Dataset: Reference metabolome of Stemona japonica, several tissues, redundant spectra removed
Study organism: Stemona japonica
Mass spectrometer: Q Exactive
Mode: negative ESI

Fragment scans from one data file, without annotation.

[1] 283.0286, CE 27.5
201.0255 100
59.0138 94
141.9997 36
184.0104 13
61.9883 10
139.9423 6
157.0358 6
202.0273 5
140.9181 4
159.0151 3
112.9233 3
154.9341 3
140.9428 3
99.9893 2

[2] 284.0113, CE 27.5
141.9996 100
284.0113 50
184.0102 34
59.0137 6
99.9891 4
202.0273 4
143.0009 4

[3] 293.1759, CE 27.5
221.1545 100
236.1053 67
220.1468 46
293.1759 11
205.1233 7
71.0138 7
192.1155 7
222.1579 5
177.0920 5
237.1094 4

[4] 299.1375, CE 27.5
130.0873 100
299.1374 2
131.0908 2

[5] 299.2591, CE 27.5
299.2590 100
253.2533 57
62.6496 5
147.5001 5
89.6807 4
211.8632 4

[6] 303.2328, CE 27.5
303.2327 100
259.2443 11
177.1994 7

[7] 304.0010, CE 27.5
61.9883 100
59.0138 21
161.9895 21
304.0010 14
161.0122 12
160.0163 8
161.9630 8
203.9999 5
162.9653 4
159.0150 3
162.0154 3
202.0278 2
134.9704 2
159.9657 2
60.0172 2
203.0227 2
119.9527 2

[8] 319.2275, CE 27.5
319.2275 100
204.9748 1

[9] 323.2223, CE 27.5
279.2691 100
323.2221 41
291.1964 16
280.2721 8
308.1982 4
59.0136 2

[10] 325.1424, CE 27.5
59.0139 100
69.0871 94
82.0032 21
320.1278 21
132.9558 19
289.1800 18
221.1176 17
73.0599 16
149.0241 15
94.0545 15

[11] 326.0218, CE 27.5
184.0101 100
96.9601 31
185.0116 7
59.0136 3
140.0203 3
255.8601 3
326.0212 3
247.8720 2

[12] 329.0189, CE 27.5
214.9873 100
329.0193 16
158.9976 12
186.9926 11
122.0374 7
87.0451 7
170.9977 7
229.0395 7
168.9819 6
161.0134 5
131.0351 4
215.9903 4
167.0351 3
90.9713 3
159.0297 3
150.0564 3
257.0351 2
311.0081 2
123.0456 2
